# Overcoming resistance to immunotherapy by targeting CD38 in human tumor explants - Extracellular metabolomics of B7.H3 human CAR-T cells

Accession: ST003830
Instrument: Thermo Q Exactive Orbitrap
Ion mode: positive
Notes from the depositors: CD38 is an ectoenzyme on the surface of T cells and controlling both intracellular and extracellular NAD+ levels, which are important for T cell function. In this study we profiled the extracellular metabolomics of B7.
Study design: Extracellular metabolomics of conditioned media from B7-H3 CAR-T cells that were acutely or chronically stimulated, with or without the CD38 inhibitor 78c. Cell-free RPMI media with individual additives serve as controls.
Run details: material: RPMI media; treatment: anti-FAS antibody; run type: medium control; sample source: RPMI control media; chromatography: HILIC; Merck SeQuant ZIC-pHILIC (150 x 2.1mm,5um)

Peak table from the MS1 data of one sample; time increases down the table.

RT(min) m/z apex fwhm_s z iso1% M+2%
0.46 207.018 5.0e5 115 - - -
0.46 144.077 4.9e5 5 - - -
0.46 87.092 4.8e5 6 - - -
0.46 218.104 4.6e5 5 - - -
0.46 232.119 4.4e5 5 - - -
0.46 124.051 4.3e5 5 - - -
0.46 217.120 4.0e5 5 - - -
0.46 172.108 3.8e5 5 - - -
0.46 216.124 3.8e5 5 - - -
0.46 75.055 3.8e5 5 - - -
0.46 84.056 3.7e5 5 - - -
0.46 183.124 3.7e5 5 - - -
0.46 192.125 3.5e5 5 - - -
0.46 234.135 3.4e5 5 - - -
0.46 236.114 3.3e5 5 - - -
0.46 182.104 3.3e5 10 - - -
0.46 187.098 3.2e5 13 - - -
0.46 185.103 3.2e5 5 - - -
0.46 250.130 3.1e5 5 - - -
0.81 193.002 3.3e5 111 - - -
0.91 98.071 2.4e6 10 - - -
1.07 85.076 7.2e5 5 - - -
1.07 103.087 3.8e5 20 - - -
1.15 101.071 9.2e5 13 - - -
1.21 211.181 5.0e5 70 - - -
1.23 137.082 1.8e6 12 - - -
1.23 155.093 6.3e5 12 - - -
1.23 117.066 6.2e5 5 - - -
1.23 123.067 5.2e5 12 - - -
1.23 169.109 4.8e5 12 - - -
1.23 176.093 4.2e5 38 - - -
1.23 206.104 4.0e5 12 - - -
1.23 141.077 4.0e5 12 - - -
1.23 197.104 3.9e5 12 - - -
1.23 142.061 3.8e5 12 - - -
1.23 183.088 3.2e5 12 - - -
1.23 208.120 3.2e5 12 - - -
1.23 131.082 3.1e5 12 - - -
1.33 98.071 2.2e6 11 - - -
1.57 98.071 2.7e6 8 - - -
1.57 137.082 1.9e6 8 - - -
1.57 151.098 1.3e6 8 - - -
1.57 101.071 9.8e5 9 - - -
1.57 117.066 5.9e5 10 - - -
1.57 194.104 4.5e5 16 - - -
1.57 220.119 4.4e5 8 - - -
1.57 102.066 3.2e5 7 - - -
1.59 670.469 3.6e5 10 1 42 -
1.59 682.363 3.2e5 8 - - -
1.61 391.285 3.3e6 13 1 27 -
1.61 663.454 3.1e6 12 1 43 9
1.61 680.480 3.0e6 12 1 45 11
1.61 637.306 2.9e6 9 1 34 7
1.61 621.310 2.1e6 9 1 35 8
1.61 934.641 1.8e6 10 1 62 21
1.61 548.302 1.7e6 12 1 35 -
1.61 531.275 1.6e6 12 1 40 -
1.61 554.176 1.4e6 10 1 47 31
1.61 371.101 1.4e6 12 1 29 15
1.61 702.214 1.4e6 10 1 67 42
1.61 684.203 1.2e6 13 1 66 48
1.61 629.191 1.0e6 13 1 66 28
1.61 610.184 9.9e5 12 1 54 44
1.61 776.232 8.8e5 10 1 64 62
1.61 801.553 8.5e5 12 1 53 19
1.61 463.131 6.4e5 13 1 37 -
1.61 850.251 5.0e5 12 1 71 64
1.61 445.120 4.1e5 10 1 36 -
1.61 480.158 4.0e5 12 - - -
1.61 103.087 3.9e5 8 - - -
1.61 72.703 3.8e5 9 - - -
1.61 643.293 3.2e5 8 - - -
1.61 381.298 3.2e5 15 - - -
1.61 413.267 3.1e5 9 - - -
1.63 758.222 6.7e5 15 1 62 50
1.64 190.072 4.0e5 12 - - -
1.66 223.064 1.0e6 16 - - -
1.68 628.183 2.2e6 10 - - -
1.68 760.585 2.0e6 15 1 42 15
1.68 808.585 1.8e6 14 1 50 -
1.68 786.601 1.7e6 15 1 54 -
1.68 810.600 1.5e6 14 1 50 -
1.68 834.601 1.2e6 14 1 55 -
1.68 452.285 1.2e6 12 1 22 -
1.68 387.310 1.1e6 14 1 27 -
1.68 742.636 1.1e6 8 1 41 -
1.68 297.082 9.6e5 14 - - -
1.68 389.112 9.5e5 14 1 28 22
1.68 806.570 9.4e5 14 1 45 -
1.68 788.615 8.3e5 16 1 47 -
1.68 758.569 8.3e5 14 1 52 -
1.68 784.585 8.3e5 13 1 49 -
1.68 836.615 8.2e5 16 1 50 -
1.68 782.569 7.8e5 13 1 40 -
1.68 566.303 6.5e5 15 1 29 -
1.68 480.316 6.0e5 12 - - -
1.68 450.380 5.6e5 14 1 36 -
1.68 832.586 5.0e5 14 1 56 -
1.68 719.561 4.9e5 12 1 45 -
1.68 388.379 4.1e5 13 - - -
1.68 415.341 3.5e5 13 - - -
1.68 732.553 3.1e5 16 - - -
1.68 660.578 3.1e5 16 1 53 -
1.70 486.346 1.7e6 14 1 25 -
1.70 422.348 1.5e6 14 1 23 -
1.70 703.575 1.5e6 14 1 54 17
1.70 685.577 9.5e5 9 - - -
1.70 369.352 9.5e5 18 1 30 82
1.70 713.609 8.9e5 8 - - -
1.70 427.304 8.7e5 17 1 25 -
1.70 313.274 7.9e5 12 - - -
1.70 701.559 6.9e5 14 - - -
1.70 405.321 5.6e5 14 - - -
1.70 399.251 5.5e5 14 - - -
1.70 691.529 4.9e5 14 1 41 -
1.70 811.668 4.2e5 13 1 63 -
1.70 455.335 4.0e5 14 - - -
1.70 670.383 3.6e5 8 - - -
1.70 741.640 3.4e5 6 - - -
1.70 458.315 3.3e5 10 - - -
1.70 813.683 3.3e5 13 1 48 -
1.70 438.379 3.2e5 15 - - -
1.70 420.332 3.1e5 9 - - -
1.72 798.533 1.0e6 10 1 48 -
1.72 355.284 9.5e5 14 1 21 -
1.72 390.321 6.3e5 14 1 29 -
1.72 584.243 4.9e5 10 - - -
1.72 395.277 3.7e5 16 - - -
1.72 353.267 3.2e5 16 - - -
1.74 770.501 2.0e6 12 1 48 12
1.74 357.147 5.0e5 15 - - -
1.74 373.295 4.7e5 14 - - -
1.74 331.284 3.6e5 16 - - -
1.76 397.201 1.9e6 15 - - -
1.76 295.118 1.7e6 15 1 15 -
1.76 343.154 1.4e6 14 1 27 -
1.76 519.186 1.1e6 15 - - -
1.76 535.217 8.7e5 15 - - -
1.76 299.149 7.6e5 15 - - -
1.76 440.213 6.0e5 15 - - -
1.76 404.219 5.7e5 14 - - -
1.76 769.504 5.0e5 14 - - -
1.76 743.278 4.9e5 13 - - -
1.76 488.301 3.5e5 9 - - -
1.76 304.175 3.5e5 13 - - -
1.78 352.160 3.4e6 12 1 14 -
1.78 453.168 3.2e6 15 - - -
1.78 387.193 3.1e6 14 1 21 -
1.78 327.253 2.8e6 14 1 23 18
1.78 458.234 2.3e6 16 1 22 -
1.78 441.208 2.2e6 15 1 28 -
1.78 484.191 1.6e6 10 1 25 -
1.78 327.232 1.5e6 13 1 24 -
1.78 362.290 1.4e6 16 1 21 -
1.78 487.281 1.3e6 13 - - -
1.78 473.265 1.3e6 15 1 34 -
1.78 377.263 1.3e6 15 - - -
1.78 378.264 1.1e6 13 1 26 -
1.78 360.181 9.3e5 15 1 31 -
1.78 380.279 9.0e5 10 1 25 -
1.78 457.239 9.0e5 17 - - -
1.78 243.183 7.0e5 17 - - -
1.78 303.232 6.3e5 13 - - -
1.78 345.242 5.9e5 15 - - -
1.78 596.364 4.4e5 10 - - -
1.78 149.053 4.4e5 8 - - -
1.78 846.442 4.3e5 10 1 63 -
1.78 404.301 3.9e5 14 - - -
1.78 343.132 3.7e5 13 - - -
1.78 356.279 3.5e5 9 - - -
1.78 446.253 3.4e5 9 - - -
1.78 369.263 3.3e5 14 - - -
1.78 854.428 3.2e5 8 - - -
1.80 107.086 1.1e6 15 - - -
1.80 345.264 9.0e5 15 1 31 -
1.80 275.113 8.4e5 12 - - -
1.80 133.065 6.5e5 14 - - -
1.80 301.216 5.5e5 13 - - -
1.80 299.222 4.0e5 10 - - -
1.80 359.164 3.6e5 10 - - -
1.82 570.356 1.6e6 20 - - -
1.82 327.008 1.2e6 12 - - -
1.82 367.246 1.0e6 14 - - -
1.82 383.219 9.3e5 13 1 24 -
1.82 398.204 5.8e5 14 - - -
1.82 361.237 5.7e5 10 - - -
1.82 483.252 5.4e5 16 1 44 -
1.82 520.340 5.2e5 6 - - -
1.82 354.264 5.1e5 13 - - -
1.82 510.356 4.9e5 8 - - -
1.82 105.070 4.9e5 14 - - -
1.82 385.235 4.9e5 14 - - -
1.82 271.227 3.9e5 13 - - -
1.82 329.269 3.9e5 12 - - -
1.82 297.133 3.8e5 15 - - -
1.82 431.207 3.5e5 13 - - -
1.82 147.065 3.4e5 12 - - -
1.84 524.372 2.8e6 20 1 32 -
1.84 105.034 2.0e6 14 - - -
1.84 329.005 1.3e6 12 - - -
